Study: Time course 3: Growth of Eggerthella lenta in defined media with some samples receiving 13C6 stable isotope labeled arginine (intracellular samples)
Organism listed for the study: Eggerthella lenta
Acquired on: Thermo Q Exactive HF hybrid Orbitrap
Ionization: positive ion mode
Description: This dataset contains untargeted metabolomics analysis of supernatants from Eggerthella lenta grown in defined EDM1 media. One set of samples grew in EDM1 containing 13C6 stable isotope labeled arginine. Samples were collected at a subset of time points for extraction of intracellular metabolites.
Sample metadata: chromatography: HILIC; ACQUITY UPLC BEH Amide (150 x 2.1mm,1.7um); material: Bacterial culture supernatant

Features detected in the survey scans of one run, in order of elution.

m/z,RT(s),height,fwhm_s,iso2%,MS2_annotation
131.049,408,2.7e6,4,-,C9H7O+
149.060,408,1.9e6,4,-,
107.049,408,1.6e6,3,-,
112.896,408,1.3e6,4,-,
167.084,408,1.2e6,3,-,
91.054,408,8.7e5,3,-,
241.998,409,3.2e7,3,14,
445.033,409,1.3e6,2,23,
325.960,410,2.8e6,3,22,
409.921,410,1.7e6,3,32,
122.925,410,3.4e7,2,-,
124.923,410,4.9e6,2,-,
100.076,410,1.6e6,7,-,
122.925,412,4.5e7,4,16,
290.847,412,1.2e7,6,28,
206.886,412,1.2e7,6,22,
374.809,412,1.4e6,5,33,
234.126,412,1.2e6,6,6,
458.770,412,1.1e6,7,-,
252.046,413,1.3e7,6,8,
208.014,415,1.0e7,3,14,
291.975,415,1.2e6,4,-,
132.128,415,7.4e5,3,-,
133.105,415,3.6e7,2,1,
87.100,415,1.0e7,5,-,
86.093,415,8.6e5,3,-,
345.185,416,1.5e6,4,-,
132.102,416,7.1e8,4,-,
87.100,416,1.0e7,3,-,
86.100,416,1.1e6,3,-,
86.093,416,1.1e6,4,-,
100.076,417,1.2e6,6,-,
132.529,417,7.8e5,4,-,
118.065,418,3.0e6,11,-,
72.081,418,8.3e5,9,-,
132.106,419,3.9e6,6,-,
118.086,421,2.1e6,10,-,
100.076,424,1.4e6,12,-,
158.027,424,5.1e6,13,-,
72.081,426,8.3e5,5,-,
118.086,426,2.6e6,5,-,
69.070,426,1.5e6,2,-,
132.102,427,2.7e8,4,-,C6H14NO2+
87.100,427,5.6e6,3,-,
133.105,428,1.9e7,4,-,
69.070,428,2.6e6,4,-,
115.087,429,1.5e7,4,-,C5H11N2O+
130.087,429,9.4e5,4,22,C6H12NO2+
70.065,429,7.5e5,4,-,
118.086,430,2.7e6,16,-,
118.065,432,2.9e6,32,-,
72.081,435,8.1e5,6,-,
72.081,437,7.9e5,3,-,
153.102,438,1.5e6,6,-,C8H13N2O+
133.032,440,2.3e7,2,5,C5H9O2S+
158.027,440,4.7e6,2,-,
100.076,440,1.4e6,11,-,
151.058,440,8.5e5,2,-,
150.058,441,1.3e8,3,5,Methionine; C5H11NO2S [M+H]+
104.053,441,8.8e6,3,5,C4H10NS+
102.055,441,1.4e6,3,4,
123.055,442,5.2e6,3,-,C6H7N2O+
158.027,444,4.6e6,10,-,
72.081,449,9.2e5,8,-,
146.093,453,5.7e6,5,-,4-guanidinobutanoic acid; C5H11N3O2 [M+H]+
158.027,453,3.7e6,3,-,
72.081,454,7.5e5,5,-,
118.086,455,4.8e6,10,-,
70.065,455,4.4e6,2,-,
116.071,456,2.8e8,2,-,C5H9NO2 [M+H]+
115.087,456,3.9e6,3,-,C5H11N2O+
132.113,457,7.8e6,3,-,
154.095,457,8.7e5,3,-,
117.068,457,1.3e6,3,-,
226.045,457,1.3e6,6,-,
116.047,458,1.2e6,2,-,
72.081,459,1.2e7,5,-,
116.093,459,1.4e6,3,-,
70.065,459,2.1e7,5,-,
182.081,459,5.1e6,6,-,Tyrosine; C9H11NO3 [M+H]+
116.063,460,1.3e6,9,-,
90.977,460,2.2e6,5,-,
162.050,461,7.2e6,4,-,
226.952,461,3.0e6,5,-,
296.010,461,1.5e6,6,-,
119.090,461,1.0e7,3,-,
228.022,461,2.8e6,5,-,
236.072,461,1.3e6,6,-,
116.071,462,7.2e8,5,-,
118.086,462,1.7e8,4,-,
72.081,462,4.6e7,4,-,
117.074,462,4.2e7,7,1,
70.065,462,3.0e7,3,1,
160.035,462,1.5e7,6,-,
73.084,462,2.1e6,5,-,
138.053,462,4.2e6,3,-,
365.068,462,1.1e6,5,-,
434.125,463,3.3e6,4,-,
158.093,463,2.7e6,7,-,
571.171,463,1.1e6,3,-,
